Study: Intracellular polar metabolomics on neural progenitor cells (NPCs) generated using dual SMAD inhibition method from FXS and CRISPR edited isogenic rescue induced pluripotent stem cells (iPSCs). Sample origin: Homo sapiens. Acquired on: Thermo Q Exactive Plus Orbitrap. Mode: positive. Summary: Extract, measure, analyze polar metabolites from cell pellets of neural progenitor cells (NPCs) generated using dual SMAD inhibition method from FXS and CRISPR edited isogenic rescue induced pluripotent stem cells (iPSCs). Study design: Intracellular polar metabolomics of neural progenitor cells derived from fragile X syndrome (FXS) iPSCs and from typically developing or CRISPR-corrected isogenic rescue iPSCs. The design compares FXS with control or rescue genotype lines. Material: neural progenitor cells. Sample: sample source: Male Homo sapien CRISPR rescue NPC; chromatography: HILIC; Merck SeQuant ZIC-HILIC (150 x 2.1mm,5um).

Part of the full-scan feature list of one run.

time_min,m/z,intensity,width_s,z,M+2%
10.66,206.024,9.7e4,17,-,-
10.66,92.009,7.5e4,19,-,-
10.66,154.097,6.6e4,62,-,-
10.66,87.044,6.4e4,26,-,-
10.66,92.028,6.0e4,19,-,-
10.66,454.202,6.0e4,12,-,-
10.66,179.081,5.4e4,35,-,-
10.66,237.163,4.9e4,14,-,-
10.68,206.152,7.1e5,19,2,-
10.68,248.076,3.9e5,12,-,-
10.68,621.693,3.1e5,20,-,-
10.68,136.056,8.1e4,45,-,-
10.68,293.134,5.9e4,7,-,-
10.68,122.096,4.4e4,12,-,-
10.71,444.031,3.8e5,13,-,-
10.71,993.904,2.2e5,19,-,-
10.71,142.122,4.8e4,9,-,-
10.71,200.139,4.0e4,12,-,-
10.73,259.092,1.9e5,12,-,-
10.73,590.089,1.3e5,13,-,-
10.73,193.154,5.6e4,10,-,-
10.73,179.048,5.2e4,19,-,-
10.73,278.247,4.2e4,24,-,-
10.73,223.165,4.0e4,13,-,-
10.73,124.044,3.7e4,14,-,-
10.76,309.165,3.7e5,13,-,-
10.76,277.103,3.3e5,13,-,-
10.76,188.176,2.8e5,32,-,-
10.76,484.116,1.1e5,12,-,-
10.76,308.081,1.1e5,13,-,-
10.76,657.148,8.0e4,9,-,-
10.76,136.067,7.6e4,9,-,-
10.76,333.168,5.0e4,26,-,-
10.78,635.141,2.2e5,13,1,-
10.78,91.055,9.8e4,24,-,-
10.78,180.044,4.9e4,33,-,-
10.78,509.154,4.2e4,14,-,-
10.80,263.087,4.7e5,13,1,-
10.80,247.106,6.0e4,39,-,-
10.80,358.233,4.6e4,13,-,-
